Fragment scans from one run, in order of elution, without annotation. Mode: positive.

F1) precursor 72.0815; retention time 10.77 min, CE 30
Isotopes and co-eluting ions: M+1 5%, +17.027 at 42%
Major (above 25% of base peak): 72.0815
Minor (below 25%): 55.0551 56.0504 56.0585 57.0582 70.0659

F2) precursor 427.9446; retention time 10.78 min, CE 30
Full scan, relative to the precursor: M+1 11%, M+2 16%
Major (above 25% of base peak): 167.9367 240.9654
Minor (below 25%): 70.0658 72.0815 102.9850 105.0007 129.1023 130.0499 132.0115 136.9725 151.9833 168.9448 200.9165 304.9093

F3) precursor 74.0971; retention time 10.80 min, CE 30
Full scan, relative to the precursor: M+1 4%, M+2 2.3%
Major (above 25% of base peak): 72.0815 74.0971
Minor (below 25%): 55.0551

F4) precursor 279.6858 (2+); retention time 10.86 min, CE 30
Major (above 25% of base peak): 206.1518 279.6857
Minor (below 25%): 70.0659 84.0813 132.0114 146.0269 149.0232 163.0613 190.0169 192.0322 203.9780 206.6533 217.9938 235.0202

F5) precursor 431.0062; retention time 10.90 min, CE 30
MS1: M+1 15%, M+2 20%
Major (above 25% of base peak): 146.0269
Minor (below 25%): 100.0219 147.0303 151.9833

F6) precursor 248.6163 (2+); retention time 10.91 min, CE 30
Major (above 25% of base peak): 84.0449 84.0813 130.0499 130.0863 146.0269 178.0934 201.0962 237.0724 242.1857 367.1826
Minor (below 25%): 72.0814 100.0760 114.0916 179.0968

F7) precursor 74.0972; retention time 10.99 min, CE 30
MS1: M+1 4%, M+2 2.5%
Major (above 25% of base peak): 72.0815 74.0971
Minor (below 25%): 55.0551

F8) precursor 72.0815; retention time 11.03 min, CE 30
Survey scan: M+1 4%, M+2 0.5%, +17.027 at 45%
Major (above 25% of base peak): 72.0815
Minor (below 25%): 55.0551 56.0584 57.0582 70.0659

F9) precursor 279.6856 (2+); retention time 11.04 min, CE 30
Major (above 25% of base peak): 206.1517 279.6856
Minor (below 25%): 70.0658 84.0813 120.0810 130.0863 132.0114 146.0269 149.0229 163.0612 183.1490 206.6534 235.0380 278.0323

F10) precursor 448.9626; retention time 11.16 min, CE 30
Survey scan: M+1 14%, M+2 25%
Major (above 25% of base peak): 132.0114 311.9898
Minor (below 25%): 86.0064 146.0269 152.9912 247.0380

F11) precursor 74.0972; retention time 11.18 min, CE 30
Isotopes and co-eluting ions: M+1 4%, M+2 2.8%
Major (above 25% of base peak): 72.0815 74.0972
Minor (below 25%): 55.0551

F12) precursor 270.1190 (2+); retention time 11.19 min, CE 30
Major (above 25% of base peak): 74.0066 84.0450 100.0761 120.0116 130.0499 357.1949 410.1882
Minor (below 25%): 72.0815 84.0813 114.0915 159.0586 201.0960 211.1439 272.1967

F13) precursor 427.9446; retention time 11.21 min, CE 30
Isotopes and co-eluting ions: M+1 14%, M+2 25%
Major (above 25% of base peak): 167.9367
Minor (below 25%): 102.9851 136.9725 240.9654 304.9095

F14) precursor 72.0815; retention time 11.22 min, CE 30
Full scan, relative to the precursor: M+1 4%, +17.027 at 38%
Major (above 25% of base peak): 72.0815
Minor (below 25%): 55.0551 57.0582 70.0659

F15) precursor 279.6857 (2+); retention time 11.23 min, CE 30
Major (above 25% of base peak): 206.1519 279.6859
Minor (below 25%): 70.0659 72.0815 84.0813 120.0808 129.1023 130.0863 132.0113 146.0269 149.0233 183.1490 206.6533 306.2166

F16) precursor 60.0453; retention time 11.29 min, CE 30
Major (above 25% of base peak): 60.0452
Minor (below 25%): 58.0660

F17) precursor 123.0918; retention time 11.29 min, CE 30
Major (above 25% of base peak): 105.0371 123.0917
Minor (below 25%): 58.0660 77.0062 106.0404 107.0329

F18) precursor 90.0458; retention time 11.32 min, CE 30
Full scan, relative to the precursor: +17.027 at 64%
Major (above 25% of base peak): 61.0115 72.0815
Minor (below 25%): 63.0073 90.0458

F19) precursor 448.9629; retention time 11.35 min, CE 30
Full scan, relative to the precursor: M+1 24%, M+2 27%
Major (above 25% of base peak): 132.0114 311.9898
Minor (below 25%): 86.0064 89.1078 146.0270 247.0380

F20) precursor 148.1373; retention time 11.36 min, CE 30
Major (above 25% of base peak): 72.0815 130.1137 131.1170
Minor (below 25%): 73.0848 88.0673 129.1104 146.1367

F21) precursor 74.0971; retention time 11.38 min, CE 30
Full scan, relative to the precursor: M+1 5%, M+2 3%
Major (above 25% of base peak): 72.0815 74.0971
Minor (below 25%): 55.0551

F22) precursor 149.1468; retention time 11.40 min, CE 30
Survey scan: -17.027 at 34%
Major (above 25% of base peak): 72.0815 130.1137 131.1169 147.1401
Minor (below 25%): 73.0848 88.0672 89.0706

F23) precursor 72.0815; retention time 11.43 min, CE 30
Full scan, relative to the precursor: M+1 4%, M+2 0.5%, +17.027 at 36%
Major (above 25% of base peak): 72.0815
Minor (below 25%): 55.0551 57.0582 70.0659

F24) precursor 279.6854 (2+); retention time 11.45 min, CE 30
Major (above 25% of base peak): 206.1518 279.6857
Minor (below 25%): 70.0659 72.0815 84.0813 120.0808 129.1022 130.0863 132.0113 146.0269 149.0234 183.1490 206.6536 278.1534

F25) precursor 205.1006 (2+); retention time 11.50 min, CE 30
Major (above 25% of base peak): 110.0716 182.0980
Minor (below 25%): 72.0815 84.0814 149.0234 152.5738 156.0767 175.5765 182.5998 188.0704 191.1428 205.1006 254.1246 272.1346

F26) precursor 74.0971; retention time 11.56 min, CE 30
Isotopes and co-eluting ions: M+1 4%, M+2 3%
Major (above 25% of base peak): 72.0815 74.0971
Minor (below 25%): 55.0551

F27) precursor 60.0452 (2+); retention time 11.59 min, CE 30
Major (above 25% of base peak): 60.0452
Minor (below 25%): 57.9881 58.0660

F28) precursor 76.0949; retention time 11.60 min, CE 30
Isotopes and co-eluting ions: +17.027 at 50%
Major (above 25% of base peak): 74.0971
Minor (below 25%): 76.0948

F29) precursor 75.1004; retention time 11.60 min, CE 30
Major (above 25% of base peak): 73.0848 75.1004

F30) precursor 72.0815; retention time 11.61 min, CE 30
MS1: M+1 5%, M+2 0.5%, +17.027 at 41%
Major (above 25% of base peak): 72.0815
Minor (below 25%): 55.0551 57.0582 70.0659

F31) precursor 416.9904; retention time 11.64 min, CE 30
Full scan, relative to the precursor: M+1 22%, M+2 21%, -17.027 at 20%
Major (above 25% of base peak): 132.0113 151.9833 257.9918
Minor (below 25%): 86.0064 105.9782 129.1022 146.0269 148.0061 168.9444 175.0170 233.0047 264.9764 279.0099 310.9819

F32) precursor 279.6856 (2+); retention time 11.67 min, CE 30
Major (above 25% of base peak): 279.6858
Minor (below 25%): 70.0658 72.0815 84.0814 116.0707 120.0809 132.0114 146.0269 149.0233 190.0167 206.1519 206.6533 213.0691 278.1541

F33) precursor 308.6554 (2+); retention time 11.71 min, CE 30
Major (above 25% of base peak): 84.0814 129.1023 130.0863 134.0448 327.1772 355.1722
Minor (below 25%): 88.0398 116.0345 146.0811 147.1129 251.1426 308.6559 310.1703 372.1984

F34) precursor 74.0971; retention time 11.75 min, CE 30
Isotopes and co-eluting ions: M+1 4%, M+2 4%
Major (above 25% of base peak): 72.0815 74.0971
Minor (below 25%): 55.0551

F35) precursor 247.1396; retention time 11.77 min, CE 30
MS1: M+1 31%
Major (above 25% of base peak): 60.0565 70.0658 72.0815 84.0813 115.0867 130.0864 142.0864 247.1400
Minor (below 25%): 98.0968 116.0708 130.0976 146.0271 188.0916 229.1288

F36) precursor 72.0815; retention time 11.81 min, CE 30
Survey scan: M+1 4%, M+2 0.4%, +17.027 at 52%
Major (above 25% of base peak): 72.0815
Minor (below 25%): 55.0551 57.0582 70.0659

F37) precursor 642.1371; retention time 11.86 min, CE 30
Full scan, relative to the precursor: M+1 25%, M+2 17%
Major (above 25% of base peak): 226.1547
Minor (below 25%): 209.1283 227.1583

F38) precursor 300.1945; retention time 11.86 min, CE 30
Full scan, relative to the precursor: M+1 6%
Major (above 25% of base peak): 212.0949
Minor (below 25%): 72.0815 84.0814 213.0985

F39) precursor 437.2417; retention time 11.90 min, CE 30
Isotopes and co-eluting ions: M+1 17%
Major (above 25% of base peak): 212.0948
Minor (below 25%): 213.0985

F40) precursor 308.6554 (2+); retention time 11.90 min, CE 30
Major (above 25% of base peak): 84.0813 88.0398 129.1023 134.0447 146.0269 327.1769 355.1720
Minor (below 25%): 70.0659 116.0344 130.0862 150.0759 198.1347 251.1423 372.1983

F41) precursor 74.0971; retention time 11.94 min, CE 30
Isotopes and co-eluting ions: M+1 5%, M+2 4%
Major (above 25% of base peak): 72.0815 74.0971
Minor (below 25%): 55.0551

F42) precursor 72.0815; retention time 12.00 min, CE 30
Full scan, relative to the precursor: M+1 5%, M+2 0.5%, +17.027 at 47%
Major (above 25% of base peak): 72.0815
Minor (below 25%): 55.0551 57.0582 70.0659

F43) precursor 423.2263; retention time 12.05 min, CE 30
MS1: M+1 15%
Major (above 25% of base peak): 212.0948
Minor (below 25%): 105.0007 148.0061 213.0986

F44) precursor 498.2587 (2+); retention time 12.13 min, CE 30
Major (above 25% of base peak): 70.0659 72.0815 89.1078 121.0649 129.1023 138.0913 212.1393 217.1333 226.1548 240.9655
Minor (below 25%): 84.0813 104.0531 110.0715 245.1285

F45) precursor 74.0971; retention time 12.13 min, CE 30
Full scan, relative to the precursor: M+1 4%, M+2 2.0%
Major (above 25% of base peak): 74.0971
Minor (below 25%): 55.0551 72.0815

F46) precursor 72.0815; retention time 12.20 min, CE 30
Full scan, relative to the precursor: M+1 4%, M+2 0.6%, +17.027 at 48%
Major (above 25% of base peak): 72.0815
Minor (below 25%): 55.0551 56.0585 57.0582 70.0659

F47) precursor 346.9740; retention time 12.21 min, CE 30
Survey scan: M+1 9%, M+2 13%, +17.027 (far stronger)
Major (above 25% of base peak): 73.0291 122.9392 240.9653
Minor (below 25%): 105.0008 130.0863 168.9445 241.9682 242.9610

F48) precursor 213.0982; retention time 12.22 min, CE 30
Major (above 25% of base peak): 195.1126
Minor (below 25%): 141.0003 158.0269 167.1177 196.1160 213.0984

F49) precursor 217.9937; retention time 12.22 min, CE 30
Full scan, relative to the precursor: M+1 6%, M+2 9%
Major (above 25% of base peak): 217.9937
Minor (below 25%): 72.0815 86.0064 86.9904 105.0008 114.0010 142.9962 147.0551 158.0270 160.0227 172.0059 189.9987 201.1020 202.1054

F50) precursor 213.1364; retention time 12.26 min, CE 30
Major (above 25% of base peak): 195.1126
Minor (below 25%): 141.0003 158.0269 167.1178 196.1161

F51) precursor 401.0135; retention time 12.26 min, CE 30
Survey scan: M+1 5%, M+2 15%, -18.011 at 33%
Major (above 25% of base peak): 132.0113 148.0061 279.0099
Minor (below 25%): 86.0065 89.1078 246.9838 280.0136 292.9712

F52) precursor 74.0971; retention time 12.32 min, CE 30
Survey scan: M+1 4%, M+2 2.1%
Major (above 25% of base peak): 72.0815 74.0971
Minor (below 25%): 55.0551

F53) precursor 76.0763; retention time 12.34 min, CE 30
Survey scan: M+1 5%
Major (above 25% of base peak): 58.0660 74.0971

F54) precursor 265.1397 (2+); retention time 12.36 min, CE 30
Major (above 25% of base peak): 84.0813 122.0714 146.0270
Minor (below 25%): 70.0659 100.0219 123.0747 129.1019 129.9781 130.0862 137.1074 144.0479 147.0308 148.0227 263.1475

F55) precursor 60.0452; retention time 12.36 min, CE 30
Major (above 25% of base peak): 58.0660 60.0452
Minor (below 25%): 53.0031

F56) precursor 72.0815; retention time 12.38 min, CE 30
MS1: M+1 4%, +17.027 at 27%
Major (above 25% of base peak): 72.0815
Minor (below 25%): 55.0551 57.0582 70.0659

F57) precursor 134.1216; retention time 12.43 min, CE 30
Major (above 25% of base peak): 72.0815 116.0982
Minor (below 25%): 73.0848 74.0518 115.0949 117.1015

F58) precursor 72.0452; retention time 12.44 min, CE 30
Major (above 25% of base peak): 55.0551
Minor (below 25%): 57.0582 70.0659

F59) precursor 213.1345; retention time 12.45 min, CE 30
Major (above 25% of base peak): 195.1127
Minor (below 25%): 141.0004 158.0269 167.1178 196.1162

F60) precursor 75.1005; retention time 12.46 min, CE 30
Major (above 25% of base peak): 58.0660
Minor (below 25%): 73.0848 75.1004

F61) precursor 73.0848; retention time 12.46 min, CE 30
Major (above 25% of base peak): 55.0551 73.0848
Minor (below 25%): 57.0582

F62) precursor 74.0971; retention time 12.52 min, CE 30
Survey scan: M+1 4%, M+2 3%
Major (above 25% of base peak): 72.0815 74.0971

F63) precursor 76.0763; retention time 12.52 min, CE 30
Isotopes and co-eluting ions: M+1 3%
Major (above 25% of base peak): 58.0660 74.0971
Minor (below 25%): 76.0763

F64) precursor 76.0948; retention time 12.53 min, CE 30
Major (above 25% of base peak): 58.0660 74.0971
Minor (below 25%): 76.0948

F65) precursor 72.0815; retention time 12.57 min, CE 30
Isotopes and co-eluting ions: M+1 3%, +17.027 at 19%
Major (above 25% of base peak): 72.0815
Minor (below 25%): 55.0551 57.0581 70.0659

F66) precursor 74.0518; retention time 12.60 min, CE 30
Major (above 25% of base peak): 72.0815

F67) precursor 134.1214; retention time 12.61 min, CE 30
Major (above 25% of base peak): 72.0815 116.0982
Minor (below 25%): 73.0848 74.0518 115.0949 117.1016

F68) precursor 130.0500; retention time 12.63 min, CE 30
Major (above 25% of base peak): 72.0815 114.0915
Minor (below 25%): 72.0451

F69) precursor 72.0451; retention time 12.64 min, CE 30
Major (above 25% of base peak): 55.0551
Minor (below 25%): 57.0582 70.0659

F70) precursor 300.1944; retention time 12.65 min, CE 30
Major (above 25% of base peak): 212.0949
Minor (below 25%): 72.0815 213.0984

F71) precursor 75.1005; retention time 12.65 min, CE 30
Major (above 25% of base peak): 58.0660 73.0848
Minor (below 25%): 75.1004

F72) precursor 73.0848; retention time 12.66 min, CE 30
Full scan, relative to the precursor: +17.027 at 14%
Major (above 25% of base peak): 55.0551 73.0848

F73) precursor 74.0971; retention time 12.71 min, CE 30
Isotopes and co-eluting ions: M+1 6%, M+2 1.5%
Major (above 25% of base peak): 72.0815 74.0971

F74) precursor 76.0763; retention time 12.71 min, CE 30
Major (above 25% of base peak): 58.0660 74.0971

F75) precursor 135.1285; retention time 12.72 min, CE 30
Major (above 25% of base peak): 72.0815 116.0981
Minor (below 25%): 74.0517 117.1014 133.1245

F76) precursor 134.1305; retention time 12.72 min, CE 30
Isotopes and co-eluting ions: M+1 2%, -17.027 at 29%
Major (above 25% of base peak): 72.0815 116.0982
Minor (below 25%): 73.0848 74.0518 115.0949 117.1015

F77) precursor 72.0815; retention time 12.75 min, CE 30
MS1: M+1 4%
Major (above 25% of base peak): 72.0815
Minor (below 25%): 55.0551 57.0582

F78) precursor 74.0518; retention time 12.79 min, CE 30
Major (above 25% of base peak): 72.0815

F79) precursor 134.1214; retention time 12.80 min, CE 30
Major (above 25% of base peak): 72.0815 116.0982
Minor (below 25%): 74.0518 115.0949 117.1015

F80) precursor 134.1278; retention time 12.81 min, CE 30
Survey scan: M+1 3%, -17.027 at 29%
Major (above 25% of base peak): 72.0815 116.0982
Minor (below 25%): 74.0518 115.0949 117.1015

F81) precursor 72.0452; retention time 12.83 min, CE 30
Major (above 25% of base peak): 55.0551
Minor (below 25%): 70.0659

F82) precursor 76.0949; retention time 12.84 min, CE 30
Major (above 25% of base peak): 58.0660 74.0971
Minor (below 25%): 76.0948

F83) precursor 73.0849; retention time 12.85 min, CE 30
Major (above 25% of base peak): 55.0551 73.0848

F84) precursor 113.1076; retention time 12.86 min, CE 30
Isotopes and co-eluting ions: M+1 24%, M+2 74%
Major (above 25% of base peak): 72.0451 72.0815
Minor (below 25%): 55.0551 60.0452

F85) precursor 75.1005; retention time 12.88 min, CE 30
Major (above 25% of base peak): 58.0660 73.0849 75.1004

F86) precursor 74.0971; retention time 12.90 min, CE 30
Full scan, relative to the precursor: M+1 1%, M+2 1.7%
Major (above 25% of base peak): 72.0815 74.0971

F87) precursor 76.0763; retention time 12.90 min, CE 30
Major (above 25% of base peak): 74.0971
Minor (below 25%): 58.0660

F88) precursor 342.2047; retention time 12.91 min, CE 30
Major (above 25% of base peak): 212.0948
Minor (below 25%): 213.0985

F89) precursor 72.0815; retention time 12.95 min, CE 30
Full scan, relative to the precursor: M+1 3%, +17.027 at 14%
Major (above 25% of base peak): 72.0815
Minor (below 25%): 55.0551 57.0582 70.0659

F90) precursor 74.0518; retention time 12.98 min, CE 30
Major (above 25% of base peak): 72.0815

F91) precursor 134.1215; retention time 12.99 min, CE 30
Major (above 25% of base peak): 72.0815 116.0982
Minor (below 25%): 73.0848 74.0518 115.0949 117.1015

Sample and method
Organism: Mus musculus gut microbiota
Mass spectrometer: Thermo Q Exactive Orbitrap
Dose: 4 g/L
Method: HILIC positive mode
Time: 24 h
Material: culture medium of fecal microbiota
Treatment: 13C-cellulose
Sample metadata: matrix: Media
Project: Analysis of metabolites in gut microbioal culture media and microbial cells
